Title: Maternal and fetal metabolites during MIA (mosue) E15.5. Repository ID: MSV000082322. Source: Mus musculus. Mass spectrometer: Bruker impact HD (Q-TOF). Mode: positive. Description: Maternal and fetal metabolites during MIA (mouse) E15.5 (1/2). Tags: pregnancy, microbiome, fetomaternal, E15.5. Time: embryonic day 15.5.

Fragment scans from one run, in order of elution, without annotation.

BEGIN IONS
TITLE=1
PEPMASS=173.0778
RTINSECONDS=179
95.086 7
114.090 10
131.914 7
131.931 24
132.956 14
146.101 7
149.004 9
150.010 17
154.992 6
155.081 11
158.976 10
160.934 5
171.040 9
173.076 100
END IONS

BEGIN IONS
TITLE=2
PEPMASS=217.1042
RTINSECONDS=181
113.963 6
133.969 10
139.149 11
142.965 6
149.011 9
150.077 6
151.936 8
152.020 5
157.000 11
157.025 12
187.007 9
193.966 8
196.100 12
211.144 7
217.103 100
END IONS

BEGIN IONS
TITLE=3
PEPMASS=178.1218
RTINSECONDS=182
117.069 9
128.054 13
149.012 9
149.933 12
153.933 8
163.113 8
169.001 11
178.120 100
END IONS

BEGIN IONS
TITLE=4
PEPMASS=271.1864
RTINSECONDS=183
137.050 5
149.973 3
151.150 5
154.986 6
175.150 5
193.165 4
195.004 3
201.019 6
208.907 4
218.955 4
230.138 4
247.911 3
251.201 3
255.158 23
271.187 100
END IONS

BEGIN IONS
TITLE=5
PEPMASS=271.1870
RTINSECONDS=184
129.035 6
175.096 10
186.996 12
195.134 8
207.020 9
211.092 8
211.932 12
213.122 13
227.130 15
241.245 10
250.033 8
253.214 23
255.152 5
261.945 13
271.187 100
END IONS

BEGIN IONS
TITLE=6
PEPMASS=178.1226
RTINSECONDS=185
109.101 8
114.082 5
129.070 9
132.086 12
146.010 13
155.027 8
178.120 100
END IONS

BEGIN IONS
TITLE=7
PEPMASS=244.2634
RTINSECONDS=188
93.068 10
132.956 7
135.077 12
161.093 10
209.008 10
211.164 11
213.161 9
215.088 11
225.076 10
242.243 12
244.260 100
END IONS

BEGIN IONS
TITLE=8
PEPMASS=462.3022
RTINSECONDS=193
88.037 5
171.114 6
189.162 6
190.088 24
191.096 5
199.151 6
202.178 5
213.161 10
241.124 6
253.200 7
255.168 6
276.916 5
342.064 6
353.203 6
355.246 7
399.942 6
425.201 5
427.260 6
444.292 31
445.294 13
460.363 8
462.302 100
END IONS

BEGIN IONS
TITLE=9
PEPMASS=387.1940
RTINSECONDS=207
83.050 11
101.059 8
137.830 10
141.004 11
158.022 15
159.026 12
173.127 11
175.014 37
176.023 9
195.109 11
210.933 11
223.892 11
231.079 21
299.115 11
322.926 11
324.152 15
331.131 70
332.095 13
345.896 10
364.904 12
384.074 8
387.194 100
END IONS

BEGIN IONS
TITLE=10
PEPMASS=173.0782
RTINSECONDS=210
132.970 8
141.958 4
149.941 17
149.960 7
150.894 5
155.970 9
167.937 6
173.078 100
END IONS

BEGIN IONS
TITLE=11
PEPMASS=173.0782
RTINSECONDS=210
84.960 5
125.035 5
131.929 12
132.957 3
149.939 16
150.013 3
150.898 3
153.960 3
173.079 100
END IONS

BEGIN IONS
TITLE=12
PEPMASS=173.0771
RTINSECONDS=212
102.973 7
114.935 4
116.969 5
125.960 8
131.929 14
149.936 7
158.075 4
173.078 100
END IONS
